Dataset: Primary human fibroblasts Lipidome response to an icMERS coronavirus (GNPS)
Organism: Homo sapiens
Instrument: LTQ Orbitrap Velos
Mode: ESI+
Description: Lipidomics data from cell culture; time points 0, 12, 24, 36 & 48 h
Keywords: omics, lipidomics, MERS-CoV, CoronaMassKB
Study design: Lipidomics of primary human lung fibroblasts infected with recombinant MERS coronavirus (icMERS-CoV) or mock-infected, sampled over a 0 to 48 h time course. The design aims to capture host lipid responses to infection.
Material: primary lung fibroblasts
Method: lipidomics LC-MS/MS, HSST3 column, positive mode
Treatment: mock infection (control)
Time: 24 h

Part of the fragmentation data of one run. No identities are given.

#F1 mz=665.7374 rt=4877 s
| m/z | rel. int. |
|---|---|
| 665.737 | 999 |
| 352.394 | 105 |
| 646.723 | 52 |
| 647.728 | 44 |
| 353.397 | 39 |
| 356.389 | 15 |

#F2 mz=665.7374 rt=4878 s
| m/z | rel. int. |
|---|---|
| 609.501 | 999 |
| 647.826 | 736 |
| 646.849 | 484 |
| 648.939 | 262 |
| 608.504 | 236 |
| 352.409 | 207 |
| 553.482 | 120 |
| 630.678 | 89 |
| 552.415 | 63 |
| 605.621 | 62 |

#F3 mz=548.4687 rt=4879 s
| m/z | rel. int. |
|---|---|
| 530.508 | 999 |
| 475.434 | 971 |
| 531.457 | 849 |
| 488.577 | 190 |
| 540.150 | 189 |
| 490.572 | 184 |
| 417.944 | 176 |
| 489.585 | 148 |
| 513.502 | 132 |
| 419.511 | 129 |

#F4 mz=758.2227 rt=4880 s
| m/z | rel. int. |
|---|---|
| 184.073 | 999 |
| 299.062 | 679 |
| 359.029 | 380 |
| 281.051 | 351 |
| 415.036 | 346 |
| 355.070 | 312 |
| 149.045 | 303 |
| 429.089 | 226 |
| 341.017 | 196 |
| 221.084 | 183 |

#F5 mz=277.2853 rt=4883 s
| m/z | rel. int. |
|---|---|
| 146.127 | 999 |
| 132.081 | 363 |
| 259.163 | 111 |
| 235.216 | 41 |
| 260.165 | 36 |
| 249.248 | 30 |
| 221.188 | 29 |
| 203.029 | 25 |
| 217.135 | 24 |
| 146.834 | 20 |

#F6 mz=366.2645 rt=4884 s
| m/z | rel. int. |
|---|---|
| 348.359 | 999 |
| 349.347 | 671 |
| 306.368 | 187 |
| 239.237 | 169 |
| 279.281 | 162 |
| 292.199 | 111 |
| 264.239 | 107 |
| 358.029 | 90 |
| 331.272 | 88 |
| 308.219 | 67 |

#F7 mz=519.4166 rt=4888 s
| m/z | rel. int. |
|---|---|
| 501.554 | 999 |
| 502.411 | 188 |
| 461.438 | 169 |
| 459.451 | 145 |
| 445.402 | 104 |
| 503.291 | 95 |
| 434.326 | 92 |
| 460.376 | 82 |
| 477.253 | 74 |
| 281.157 | 70 |

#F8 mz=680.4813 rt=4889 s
| m/z | rel. int. |
|---|---|
| 550.321 | 999 |
| 606.380 | 972 |
| 133.088 | 755 |
| 649.005 | 644 |
| 444.162 | 618 |
| 103.885 | 572 |
| 273.007 | 557 |
| 553.047 | 548 |
| 290.827 | 547 |
| 253.179 | 539 |

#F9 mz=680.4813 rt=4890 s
| m/z | rel. int. |
|---|---|
| 662.746 | 999 |
| 663.673 | 752 |
| 662.080 | 557 |
| 624.660 | 340 |
| 645.723 | 225 |
| 621.560 | 158 |
| 622.605 | 155 |
| 593.585 | 139 |
| 644.728 | 106 |
| 664.840 | 104 |

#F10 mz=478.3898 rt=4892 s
| m/z | rel. int. |
|---|---|
| 419.853 | 999 |
| 360.839 | 408 |
| 322.915 | 300 |
| 304.902 | 108 |
| 263.901 | 72 |
| 281.910 | 51 |
| 123.117 | 48 |
| 478.394 | 46 |
| 109.101 | 46 |
| 95.086 | 39 |

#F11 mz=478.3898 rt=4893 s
| m/z | rel. int. |
|---|---|
| 460.413 | 999 |
| 461.429 | 379 |
| 418.445 | 229 |
| 419.424 | 190 |
| 420.332 | 134 |
| 443.392 | 112 |
| 404.326 | 99 |
| 469.286 | 87 |
| 433.476 | 81 |
| 462.400 | 77 |

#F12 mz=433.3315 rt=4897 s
| m/z | rel. int. |
|---|---|
| 320.944 | 999 |
| 322.992 | 732 |
| 289.164 | 291 |
| 415.368 | 279 |
| 275.168 | 263 |
| 416.301 | 186 |
| 141.106 | 185 |
| 127.131 | 176 |
| 210.961 | 125 |
| 319.012 | 124 |

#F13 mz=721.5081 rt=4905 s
| m/z | rel. int. |
|---|---|
| 703.786 | 999 |
| 661.564 | 459 |
| 704.700 | 448 |
| 702.958 | 293 |
| 595.455 | 284 |
| 705.672 | 265 |
| 686.348 | 170 |
| 663.698 | 165 |
| 636.583 | 157 |
| 685.664 | 143 |

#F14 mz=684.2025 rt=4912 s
| m/z | rel. int. |
|---|---|
| 359.029 | 999 |
| 552.608 | 861 |
| 149.045 | 476 |
| 341.018 | 460 |
| 225.043 | 422 |
| 285.010 | 395 |
| 221.084 | 342 |
| 355.070 | 276 |
| 239.095 | 215 |
| 299.062 | 205 |

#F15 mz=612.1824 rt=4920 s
| m/z | rel. int. |
|---|---|
| 357.068 | 999 |
| 355.071 | 640 |
| 356.071 | 361 |
| 221.084 | 183 |
| 239.095 | 151 |
| 299.062 | 135 |
| 417.036 | 128 |
| 149.045 | 118 |
| 285.010 | 109 |
| 301.060 | 107 |

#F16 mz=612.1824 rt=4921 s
| m/z | rel. int. |
|---|---|
| 357.125 | 999 |
| 355.092 | 635 |
| 356.099 | 341 |
| 595.359 | 115 |
| 593.702 | 91 |
| 579.144 | 82 |
| 594.546 | 57 |
| 373.178 | 55 |
| 371.174 | 54 |
| 283.165 | 51 |

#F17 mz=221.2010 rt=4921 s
| m/z | rel. int. |
|---|---|
| 221.201 | 999 |
| 160.927 | 15 |
| 192.162 | 13 |
| 179.107 | 9 |
| 151.123 | 9 |
| 165.055 | 7 |
| 117.921 | 5 |
| 193.122 | 5 |

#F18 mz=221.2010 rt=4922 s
| m/z | rel. int. |
|---|---|
| 203.233 | 999 |
| 175.221 | 308 |
| 179.160 | 250 |
| 163.204 | 250 |
| 165.151 | 202 |
| 161.203 | 201 |
| 177.144 | 167 |
| 193.212 | 160 |
| 185.203 | 119 |
| 204.247 | 105 |

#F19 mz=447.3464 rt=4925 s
| m/z | rel. int. |
|---|---|
| 289.129 | 999 |
| 141.087 | 516 |
| 307.229 | 299 |
| 99.105 | 121 |
| 85.083 | 106 |
| 149.024 | 51 |
| 431.239 | 43 |
| 429.480 | 20 |
| 287.882 | 19 |
| 167.159 | 14 |

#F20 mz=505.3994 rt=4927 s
| m/z | rel. int. |
|---|---|
| 487.463 | 999 |
| 447.353 | 266 |
| 497.007 | 220 |
| 445.327 | 149 |
| 417.355 | 143 |
| 488.431 | 129 |
| 495.908 | 92 |
| 489.218 | 74 |
| 283.117 | 73 |
| 459.357 | 70 |

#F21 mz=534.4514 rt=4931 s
| m/z | rel. int. |
|---|---|
| 516.510 | 999 |
| 517.477 | 588 |
| 296.342 | 126 |
| 476.525 | 122 |
| 499.396 | 116 |
| 498.386 | 81 |
| 506.672 | 77 |
| 475.508 | 71 |
| 471.321 | 69 |
| 450.042 | 63 |

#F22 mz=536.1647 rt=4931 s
| m/z | rel. int. |
|---|---|
| 299.062 | 999 |
| 281.051 | 587 |
| 415.037 | 515 |
| 149.045 | 408 |
| 476.870 | 195 |
| 359.029 | 166 |
| 167.056 | 136 |
| 344.976 | 130 |
| 223.064 | 94 |
| 417.857 | 94 |

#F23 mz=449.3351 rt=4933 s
| m/z | rel. int. |
|---|---|
| 431.403 | 999 |
| 291.159 | 716 |
| 290.190 | 602 |
| 142.139 | 303 |
| 309.243 | 291 |
| 432.526 | 281 |
| 391.382 | 240 |
| 389.429 | 220 |
| 289.125 | 200 |
| 308.310 | 146 |

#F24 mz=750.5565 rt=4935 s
| m/z | rel. int. |
|---|---|
| 732.757 | 999 |
| 733.670 | 807 |
| 690.715 | 424 |
| 364.365 | 358 |
| 692.606 | 254 |
| 626.737 | 238 |
| 688.410 | 230 |
| 387.303 | 197 |
| 665.630 | 183 |
| 562.450 | 179 |

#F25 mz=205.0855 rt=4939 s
| m/z | rel. int. |
|---|---|
| 187.184 | 999 |
| 149.074 | 532 |
| 177.201 | 394 |
| 163.148 | 372 |
| 188.191 | 362 |
| 164.113 | 173 |
| 146.956 | 151 |
| 107.115 | 117 |
| 81.107 | 92 |
| 164.990 | 54 |

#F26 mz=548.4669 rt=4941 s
| m/z | rel. int. |
|---|---|
| 120.996 | 999 |
| 306.150 | 625 |
| 340.756 | 605 |
| 153.092 | 541 |
| 147.147 | 512 |
| 228.929 | 493 |
| 106.880 | 487 |
| 284.210 | 481 |
| 131.081 | 449 |
| 400.140 | 448 |

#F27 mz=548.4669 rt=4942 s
| m/z | rel. int. |
|---|---|
| 530.599 | 999 |
| 531.539 | 868 |
| 475.392 | 802 |
| 488.476 | 266 |
| 513.373 | 197 |
| 490.404 | 176 |
| 489.456 | 169 |
| 532.590 | 158 |
| 505.460 | 157 |
| 464.388 | 121 |

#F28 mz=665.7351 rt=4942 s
| m/z | rel. int. |
|---|---|
| 665.737 | 999 |
| 352.394 | 642 |
| 353.397 | 279 |
| 647.727 | 190 |
| 646.723 | 143 |
| 356.389 | 72 |
| 357.392 | 32 |
| 338.377 | 32 |
| 339.383 | 13 |

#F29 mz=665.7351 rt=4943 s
| m/z | rel. int. |
|---|---|
| 609.455 | 999 |
| 647.861 | 619 |
| 646.894 | 421 |
| 648.795 | 242 |
| 608.516 | 190 |
| 553.481 | 156 |
| 352.431 | 154 |
| 353.412 | 111 |
| 630.705 | 91 |
| 552.388 | 61 |

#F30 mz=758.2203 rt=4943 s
| m/z | rel. int. |
|---|---|
| 184.073 | 999 |
| 299.062 | 612 |
| 359.029 | 453 |
| 281.052 | 374 |
| 149.045 | 367 |
| 415.037 | 339 |
| 355.070 | 273 |
| 221.084 | 229 |
| 341.018 | 198 |
| 225.043 | 195 |
